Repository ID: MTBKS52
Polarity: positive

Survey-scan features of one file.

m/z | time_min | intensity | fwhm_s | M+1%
142.969 | 7.86 | 9.1e0 | 4 | -
112.961 | 7.86 | 1.3e1 | 6 | -
130.012 | 7.86 | 7.1e0 | 5 | -
100.019 | 7.87 | 6.1e0 | 6 | -
201.004 | 7.88 | 7.1e0 | 8 | -
159.966 | 7.89 | 1.8e1 | 10 | -
143.962 | 7.89 | 1.3e1 | 6 | -
102.036 | 7.89 | 5.1e0 | 6 | -
139.991 | 7.90 | 1.6e1 | 4 | -
102.091 | 7.90 | 6.1e0 | 3 | -
171.991 | 7.91 | 1.4e1 | 3 | -
145.932 | 7.92 | 1.7e1 | 6 | -
130.005 | 7.92 | 9.1e0 | 5 | -
101.074 | 7.92 | 5.1e0 | 3 | -
301.240 | 7.93 | 1.8e1 | 4 | -
140.994 | 7.93 | 6.1e0 | 5 | -
303.875 | 7.93 | 5.1e0 | 4 | -
115.972 | 7.94 | 2.1e1 | 4 | -
273.211 | 7.94 | 5.1e0 | 3 | -
112.019 | 7.95 | 3.5e1 | 9 | -
153.975 | 7.95 | 4.5e0 | 5 | -
147.969 | 7.97 | 5.3e0 | 4 | -
567.277 | 7.97 | 3.4e1 | 3 | -
110.021 | 7.97 | 2.6e1 | 18 | -
111.520 | 7.97 | 1.3e1 | 11 | -
126.959 | 7.97 | 1.0e1 | 7 | -
641.205 | 7.97 | 8.1e0 | 5 | -
550.275 | 7.98 | 2.5e1 | 4 | -
114.974 | 7.99 | 1.0e1 | 5 | -
638.178 | 8.00 | 2.1e1 | 6 | -
100.017 | 8.00 | 7.1e0 | 3 | -
299.231 | 8.01 | 6.6e0 | 5 | -
182.989 | 8.03 | 9.4e0 | 5 | -
102.018 | 8.03 | 8.1e0 | 2 | -
171.990 | 8.04 | 1.6e1 | 3 | -
112.961 | 8.04 | 1.4e1 | 4 | -
137.970 | 8.04 | 5.7e0 | 4 | -
141.961 | 8.05 | 4.8e1 | 13 | -
111.989 | 8.05 | 2.6e1 | 8 | -
158.002 | 8.05 | 1.7e1 | 13 | -
176.974 | 8.05 | 6.1e0 | 5 | -
154.992 | 8.07 | 2.1e1 | 4 | -
885.210 | 8.07 | 5.1e0 | 3 | -
102.130 | 8.07 | 4.9e0 | 3 | -
112.018 | 8.09 | 4.4e1 | 14 | -
169.977 | 8.09 | 1.6e1 | 8 | -
127.971 | 8.09 | 5.1e0 | 6 | -
236.937 | 8.10 | 8.6e0 | 7 | -
115.968 | 8.11 | 2.1e1 | 11 | -
140.994 | 8.11 | 8.1e0 | 4 | -
112.520 | 8.12 | 8.1e0 | 6 | -
153.980 | 8.13 | 1.0e1 | 3 | -
156.964 | 8.13 | 1.0e1 | 4 | -
100.512 | 8.13 | 1.9e1 | 28 | -
241.873 | 8.13 | 1.6e1 | 5 | -
184.980 | 8.14 | 1.4e1 | 6 | -
113.017 | 8.14 | 7.1e0 | 6 | -
111.523 | 8.16 | 1.4e1 | 15 | -
149.020 | 8.17 | 6.3e0 | 4 | -
130.008 | 8.19 | 1.0e1 | 7 | -
158.005 | 8.21 | 1.7e1 | 13 | -
182.973 | 8.21 | 1.6e1 | 8 | -
110.521 | 8.22 | 7.1e0 | 2 | -
131.976 | 8.22 | 5.9e0 | 5 | -
186.954 | 8.23 | 4.6e1 | 20 | -
139.993 | 8.24 | 1.9e1 | 9 | -
176.977 | 8.25 | 6.1e0 | 4 | -
165.984 | 8.26 | 6.1e0 | 5 | -
102.129 | 8.26 | 4.1e0 | 6 | -
187.959 | 8.27 | 6.1e0 | 4 | -
139.021 | 8.27 | 4.6e0 | 5 | -
141.960 | 8.30 | 5.0e1 | 15 | -
114.972 | 8.30 | 1.4e1 | 6 | -
113.019 | 8.30 | 9.1e0 | 3 | -
211.162 | 8.30 | 4.1e0 | 4 | -
153.987 | 8.30 | 4.4e0 | 5 | -
112.522 | 8.31 | 9.6e0 | 3 | -
303.860 | 8.32 | 6.1e0 | 5 | -
171.987 | 8.33 | 1.2e1 | 5 | -
127.974 | 8.34 | 5.1e0 | 4 | -
100.513 | 8.35 | 2.0e1 | 9 | -
169.975 | 8.35 | 1.8e1 | 8 | -
149.949 | 8.35 | 8.1e0 | 9 | -
186.959 | 8.36 | 4.7e1 | 3 | -
111.523 | 8.36 | 1.0e1 | 10 | -
112.958 | 8.38 | 1.9e1 | 9 | -
126.957 | 8.38 | 8.1e0 | 7 | -
130.008 | 8.38 | 7.3e0 | 6 | -
159.967 | 8.40 | 1.4e1 | 4 | -
155.981 | 8.40 | 5.1e0 | 6 | -
158.008 | 8.41 | 1.3e1 | 3 | -
156.964 | 8.41 | 1.1e1 | 7 | -
146.979 | 8.41 | 6.1e0 | 4 | -
154.999 | 8.42 | 1.5e1 | 5 | -
137.986 | 8.46 | 1.0e1 | 4 | -
112.517 | 8.47 | 8.6e0 | 5 | -
102.016 | 8.47 | 5.1e0 | 5 | -
142.961 | 8.48 | 5.2e0 | 5 | -
186.957 | 8.49 | 4.4e1 | 14 | -
111.981 | 8.49 | 1.4e1 | 4 | -
258.872 | 8.50 | 9.1e0 | 6 | -
158.005 | 8.51 | 1.5e1 | 8 | -
113.019 | 8.51 | 9.5e0 | 8 | -
236.935 | 8.53 | 9.1e0 | 4 | -
169.976 | 8.55 | 1.7e1 | 9 | -
112.958 | 8.55 | 1.3e1 | 3 | -
111.521 | 8.55 | 1.3e1 | 6 | -
101.077 | 8.55 | 7.1e0 | 4 | -
154.992 | 8.56 | 1.9e1 | 4 | -
265.098 | 8.57 | 1.6e1 | 6 | -
102.096 | 8.57 | 6.9e0 | 9 | -
159.964 | 8.57 | 1.4e1 | 6 | -
143.965 | 8.57 | 1.1e1 | 7 | -
112.526 | 8.57 | 9.1e0 | 3 | -
140.995 | 8.57 | 8.6e0 | 8 | -
142.965 | 8.57 | 5.7e0 | 4 | -
111.988 | 8.58 | 2.3e1 | 6 | -
112.963 | 8.58 | 1.3e1 | 3 | -
130.005 | 8.58 | 1.1e1 | 3 | -
113.024 | 8.58 | 6.1e0 | 4 | -
130.969 | 8.62 | 5.3e1 | 38 | -
145.947 | 8.62 | 1.1e1 | 5 | -
141.961 | 8.63 | 5.5e1 | 14 | -
186.954 | 8.63 | 4.0e1 | 7 | -
115.968 | 8.63 | 1.8e1 | 18 | -
145.958 | 8.63 | 6.1e0 | 5 | -
139.986 | 8.63 | 1.8e1 | 5 | -
101.073 | 8.64 | 9.1e0 | 5 | -
139.017 | 8.65 | 5.1e0 | 5 | -
171.993 | 8.66 | 1.5e1 | 5 | -
142.968 | 8.66 | 5.1e0 | 3 | -
176.965 | 8.66 | 5.1e0 | 4 | -
112.521 | 8.69 | 9.1e0 | 2 | -
111.522 | 8.70 | 1.3e1 | 4 | -
102.096 | 8.70 | 7.1e0 | 3 | -
165.988 | 8.70 | 7.1e0 | 3 | -
143.959 | 8.72 | 1.4e1 | 5 | -
139.988 | 8.74 | 1.6e1 | 6 | -
241.878 | 8.74 | 1.5e1 | 13 | -
156.962 | 8.74 | 6.1e0 | 4 | -
186.960 | 8.74 | 3.2e1 | 5 | -
130.009 | 8.74 | 9.2e0 | 10 | -
140.995 | 8.76 | 1.0e1 | 4 | -
100.015 | 8.79 | 9.7e0 | 4 | -
102.131 | 8.79 | 6.1e0 | 5 | -
153.017 | 8.79 | 5.1e0 | 4 | -
140.998 | 8.79 | 8.1e0 | 5 | -
171.988 | 8.81 | 1.4e1 | 4 | -
230.241 | 8.81 | 1.0e1 | 4 | -
201.005 | 8.82 | 5.1e0 | 6 | -
169.977 | 8.83 | 1.3e1 | 4 | -
117.969 | 8.83 | 7.5e0 | 6 | -
274.265 | 8.83 | 7.3e0 | 3 | -
145.932 | 8.84 | 1.3e1 | 6 | -
126.959 | 8.84 | 7.1e0 | 5 | -
113.017 | 8.85 | 1.0e1 | 7 | -
149.956 | 8.85 | 6.1e0 | 4 | -
160.970 | 8.85 | 5.1e0 | 3 | -
141.962 | 8.86 | 5.2e1 | 18 | -
112.019 | 8.87 | 4.7e1 | 55 | -
117.936 | 8.88 | 6.1e0 | 12 | -
100.512 | 8.89 | 2.0e1 | 16 | -
111.523 | 8.89 | 1.3e1 | 16 | -
155.992 | 8.89 | 5.5e0 | 4 | -
165.982 | 8.90 | 1.1e1 | 4 | -
169.971 | 8.91 | 1.6e1 | 4 | -
275.181 | 8.92 | 7.1e0 | 2 | -
113.024 | 8.92 | 7.1e0 | 6 | -
110.521 | 8.93 | 5.7e0 | 6 | -
236.931 | 8.95 | 7.1e0 | 7 | -
149.956 | 8.96 | 7.1e0 | 7 | -
138.977 | 8.96 | 5.1e0 | 4 | -
112.960 | 8.98 | 1.5e1 | 5 | -
158.000 | 8.98 | 1.4e1 | 4 | -
186.958 | 8.99 | 4.7e1 | 6 | -
100.015 | 9.01 | 6.1e0 | 13 | -
149.952 | 9.01 | 4.6e0 | 8 | -
111.986 | 9.04 | 2.3e1 | 6 | -
130.005 | 9.04 | 7.1e0 | 4 | -
139.987 | 9.05 | 2.1e1 | 6 | -
102.129 | 9.05 | 5.1e0 | 4 | -
419.199 | 9.08 | 3.6e1 | 4 | -
110.021 | 9.08 | 3.0e1 | 55 | -
425.114 | 9.08 | 2.0e1 | 5 | -
140.997 | 9.08 | 9.6e0 | 4 | -
267.111 | 9.09 | 4.2e1 | 4 | -
114.971 | 9.09 | 1.2e1 | 10 | -
143.957 | 9.09 | 1.2e1 | 4 | -
427.107 | 9.09 | 9.1e0 | 3 | -
127.967 | 9.09 | 5.1e0 | 3 | -
588.979 | 9.09 | 5.1e0 | 4 | -
186.953 | 9.10 | 4.1e1 | 7 | -
171.150 | 9.10 | 5.1e0 | 4 | -
113.018 | 9.11 | 9.1e0 | 3 | -
369.147 | 9.12 | 1.7e1 | 5 | -
122.070 | 9.12 | 7.1e0 | 4 | -
222.044 | 9.12 | 7.1e0 | 5 | -
110.528 | 9.12 | 5.1e0 | 6 | -
158.000 | 9.12 | 1.3e1 | 3 | -
131.978 | 9.12 | 5.1e0 | 4 | -
193.089 | 9.12 | 4.4e0 | 6 | -
281.087 | 9.13 | 2.0e1 | 7 | -
117.966 | 9.13 | 1.2e1 | 3 | -
149.963 | 9.13 | 5.1e0 | 4 | -
119.050 | 9.14 | 6.1e0 | 9 | -
141.962 | 9.15 | 4.1e1 | 10 | -
111.987 | 9.16 | 2.3e1 | 3 | -
404.184 | 9.17 | 5.3e1 | 7 | -
169.977 | 9.17 | 1.6e1 | 5 | -
366.025 | 9.17 | 1.1e1 | 4 | -
795.263 | 9.18 | 5.5e1 | 9 | 39
404.180 | 9.18 | 5.5e1 | 7 | -
466.186 | 9.18 | 4.7e1 | 7 | -
281.096 | 9.18 | 2.5e1 | 4 | -
790.312 | 9.18 | 1.7e1 | 4 | -
487.075 | 9.18 | 1.7e1 | 7 | -
147.070 | 9.18 | 1.5e1 | 5 | -
247.003 | 9.18 | 1.1e1 | 4 | -
126.962 | 9.18 | 5.1e0 | 5 | -
474.215 | 9.18 | 5.3e1 | 9 | -
486.064 | 9.18 | 3.4e1 | 9 | -
791.310 | 9.18 | 1.5e1 | 4 | -
446.209 | 9.18 | 8.7e0 | 4 | -
139.989 | 9.21 | 2.1e1 | 4 | -
258.877 | 9.21 | 1.0e1 | 3 | -
288.276 | 9.22 | 2.7e1 | 5 | -
113.020 | 9.22 | 1.0e1 | 4 | -
114.972 | 9.22 | 8.1e0 | 3 | -
117.961 | 9.23 | 1.2e1 | 5 | -
139.028 | 9.23 | 5.1e0 | 6 | -
223.982 | 9.23 | 6.1e0 | 3 | -
249.036 | 9.24 | 5.1e0 | 3 | -
145.934 | 9.26 | 1.4e1 | 6 | -
111.528 | 9.27 | 1.2e1 | 5 | -
243.877 | 9.28 | 5.1e0 | 4 | -
139.991 | 9.29 | 1.8e1 | 7 | -
113.017 | 9.29 | 9.1e0 | 4 | -
141.960 | 9.30 | 4.7e1 | 19 | -
145.967 | 9.31 | 1.0e1 | 2 | -
110.525 | 9.31 | 6.1e0 | 2 | -
111.521 | 9.32 | 1.6e1 | 5 | -
115.967 | 9.33 | 2.0e1 | 6 | -
169.977 | 9.33 | 1.6e1 | 6 | -
102.135 | 9.35 | 5.1e0 | 5 | -
156.969 | 9.36 | 1.4e1 | 4 | -
111.984 | 9.37 | 1.7e1 | 3 | -
143.957 | 9.37 | 1.4e1 | 6 | -
130.012 | 9.37 | 1.0e1 | 5 | -
140.998 | 9.38 | 9.1e0 | 5 | -
102.096 | 9.38 | 8.7e0 | 4 | -
101.508 | 9.40 | 6.1e0 | 4 | -
100.512 | 9.41 | 2.3e1 | 18 | -
169.979 | 9.41 | 1.2e1 | 4 | -
130.968 | 9.42 | 4.8e1 | 11 | -
204.967 | 9.42 | 9.1e0 | 2 | -
113.020 | 9.43 | 1.2e1 | 4 | -
126.961 | 9.43 | 5.9e0 | 4 | -
128.954 | 9.44 | 4.2e1 | 12 | -
112.522 | 9.44 | 1.2e1 | 3 | -
303.867 | 9.45 | 6.0e0 | 5 | -
113.015 | 9.45 | 7.1e0 | 4 | -
111.524 | 9.46 | 1.6e1 | 9 | -
165.990 | 9.46 | 9.1e0 | 7 | -
112.957 | 9.47 | 9.1e0 | 3 | -
112.524 | 9.49 | 8.1e0 | 5 | -
114.970 | 9.50 | 1.2e1 | 5 | -
140.998 | 9.50 | 7.2e0 | 4 | -
154.989 | 9.51 | 2.2e1 | 5 | -
112.515 | 9.51 | 1.4e1 | 6 | -
269.223 | 9.51 | 8.1e0 | 3 | -
111.982 | 9.55 | 1.8e1 | 4 | -
303.865 | 9.56 | 8.1e0 | 3 | -
117.966 | 9.56 | 9.6e0 | 7 | -
169.982 | 9.57 | 8.1e0 | 4 | -
186.953 | 9.61 | 3.6e1 | 8 | -
115.966 | 9.61 | 2.1e1 | 5 | -
113.018 | 9.61 | 1.2e1 | 8 | -
100.013 | 9.61 | 7.1e0 | 10 | -
143.964 | 9.61 | 1.3e1 | 6 | -
243.884 | 9.61 | 6.1e0 | 5 | -
110.520 | 9.62 | 5.1e0 | 3 | -
112.521 | 9.63 | 1.3e1 | 4 | -
241.875 | 9.64 | 1.8e1 | 5 | -
275.190 | 9.65 | 1.4e1 | 6 | -
128.954 | 9.67 | 4.6e1 | 76 | -
100.511 | 9.67 | 2.1e1 | 11 | -
153.980 | 9.67 | 5.5e0 | 3 | -
139.990 | 9.67 | 2.8e1 | 14 | -
171.986 | 9.67 | 1.0e1 | 8 | -
115.970 | 9.68 | 1.8e1 | 6 | -
303.864 | 9.68 | 7.1e0 | 4 | -
111.990 | 9.70 | 2.9e1 | 6 | -
111.523 | 9.70 | 1.5e1 | 3 | -
165.988 | 9.70 | 7.1e0 | 7 | -
242.871 | 9.70 | 5.1e0 | 4 | -
102.037 | 9.71 | 6.1e0 | 5 | -
102.136 | 9.72 | 5.1e0 | 7 | -
143.964 | 9.73 | 1.9e1 | 5 | -
111.519 | 9.73 | 1.3e1 | 5 | -
131.978 | 9.73 | 5.7e0 | 5 | -
145.920 | 9.73 | 5.1e0 | 5 | -
111.985 | 9.74 | 2.2e1 | 10 | -
159.967 | 9.74 | 7.1e0 | 7 | -
141.965 | 9.75 | 4.6e1 | 7 | -
112.518 | 9.75 | 8.1e0 | 7 | -
100.014 | 9.75 | 7.1e0 | 4 | -
113.021 | 9.76 | 8.6e0 | 5 | -
333.191 | 9.77 | 9.1e0 | 4 | -
137.979 | 9.77 | 5.1e0 | 6 | -
182.980 | 9.78 | 1.4e1 | 6 | -
186.957 | 9.78 | 4.3e1 | 8 | -
154.992 | 9.78 | 1.6e1 | 4 | -
139.017 | 9.78 | 7.1e0 | 3 | -
117.940 | 9.79 | 5.6e0 | 4 | -
236.927 | 9.81 | 8.1e0 | 3 | -
101.073 | 9.81 | 7.1e0 | 7 | -
140.954 | 9.81 | 5.1e0 | 4 | -
115.966 | 9.83 | 2.1e1 | 3 | -
169.983 | 9.84 | 1.3e1 | 6 | -
1191.799 | 9.84 | 5.1e0 | 4 | -
111.523 | 9.85 | 1.9e1 | 11 | -
1179.539 | 9.86 | 1.0e1 | 2 | -
1179.268 | 9.87 | 1.2e1 | 4 | -
171.995 | 9.88 | 9.1e0 | 4 | -
171.988 | 9.89 | 7.1e0 | 6 | -
186.952 | 9.89 | 3.6e1 | 4 | -
130.969 | 9.90 | 4.3e1 | 44 | -
241.880 | 9.90 | 1.5e1 | 12 | -
113.019 | 9.90 | 1.5e1 | 6 | -
159.965 | 9.90 | 1.0e1 | 10 | -
184.977 | 9.91 | 1.4e1 | 5 | -
115.967 | 9.93 | 2.1e1 | 14 | -
112.962 | 9.94 | 1.8e1 | 5 | -
154.990 | 9.95 | 1.8e1 | 3 | -
169.975 | 9.95 | 1.5e1 | 4 | -
102.031 | 9.95 | 1.0e1 | 6 | -
113.969 | 9.97 | 5.1e1 | 8 | -
101.079 | 9.97 | 8.1e0 | 2 | -
139.030 | 9.97 | 5.1e0 | 2 | -
101.510 | 9.98 | 5.1e0 | 7 | -
112.524 | 10.00 | 6.8e0 | 4 | -
185.988 | 10.00 | 5.1e0 | 7 | -
1179.787 | 10.00 | 5.1e0 | 4 | -
182.969 | 10.01 | 1.4e1 | 4 | -
158.000 | 10.02 | 1.6e1 | 3 | -
154.993 | 10.02 | 1.4e1 | 4 | -
125.975 | 10.02 | 6.1e0 | 3 | -
165.980 | 10.03 | 1.2e1 | 6 | -
117.961 | 10.04 | 1.8e1 | 4 | -
145.934 | 10.04 | 8.2e0 | 4 | -
461.250 | 10.04 | 7.6e0 | 4 | -
111.985 | 10.05 | 2.1e1 | 7 | -
130.010 | 10.06 | 6.1e0 | 5 | -
114.973 | 10.07 | 1.0e1 | 3 | -
100.015 | 10.08 | 7.2e0 | 5 | -
113.019 | 10.09 | 1.7e1 | 5 | -
144.990 | 10.10 | 7.1e0 | 7 | -
137.989 | 10.10 | 6.1e0 | 3 | -
111.478 | 10.10 | 5.1e0 | 4 | -
113.969 | 10.11 | 5.1e1 | 3 | -
460.244 | 10.11 | 3.8e1 | 6 | -
110.522 | 10.11 | 6.1e0 | 4 | -
437.165 | 10.14 | 1.7e1 | 4 | -
258.884 | 10.14 | 1.1e1 | 5 | -
110.021 | 10.16 | 3.3e1 | 25 | -
100.964 | 10.16 | 6.1e0 | 3 | -
117.968 | 10.17 | 1.0e1 | 4 | -
140.996 | 10.18 | 1.3e1 | 7 | -
130.013 | 10.18 | 8.5e0 | 4 | -
186.958 | 10.19 | 4.0e1 | 25 | -
115.970 | 10.19 | 2.2e1 | 2 | -
111.987 | 10.19 | 1.8e1 | 9 | -
100.013 | 10.19 | 8.1e0 | 4 | -
126.956 | 10.21 | 5.1e0 | 5 | -
159.963 | 10.22 | 1.1e1 | 9 | -
338.226 | 10.22 | 7.5e0 | 6 | -
117.940 | 10.22 | 6.1e0 | 3 | -
102.032 | 10.24 | 6.1e0 | 5 | -
1032.443 | 10.24 | 5.1e0 | 5 | -
213.895 | 10.25 | 5.1e0 | 4 | -
186.139 | 10.26 | 4.1e0 | 5 | -
335.236 | 10.27 | 2.6e1 | 4 | -
354.249 | 10.27 | 3.1e1 | 4 | -
100.511 | 10.27 | 2.7e1 | 18 | -
677.307 | 10.27 | 1.2e1 | 3 | -
243.877 | 10.27 | 8.3e0 | 6 | -
139.991 | 10.28 | 2.8e1 | 6 | -
130.973 | 10.30 | 2.9e1 | 5 | -
142.996 | 10.30 | 8.0e0 | 2 | -
381.235 | 10.31 | 1.0e1 | 3 | -
223.976 | 10.31 | 6.1e0 | 6 | -
285.111 | 10.31 | 4.9e0 | 4 | -
110.022 | 10.32 | 2.7e1 | 4 | -
145.962 | 10.32 | 7.8e0 | 5 | -
140.990 | 10.33 | 1.2e1 | 4 | -
702.281 | 10.33 | 9.1e0 | 3 | -
358.123 | 10.33 | 6.1e0 | 4 | -
128.952 | 10.35 | 3.4e1 | 8 | -
112.961 | 10.35 | 1.0e1 | 4 | -
830.140 | 10.35 | 9.1e0 | 5 | -
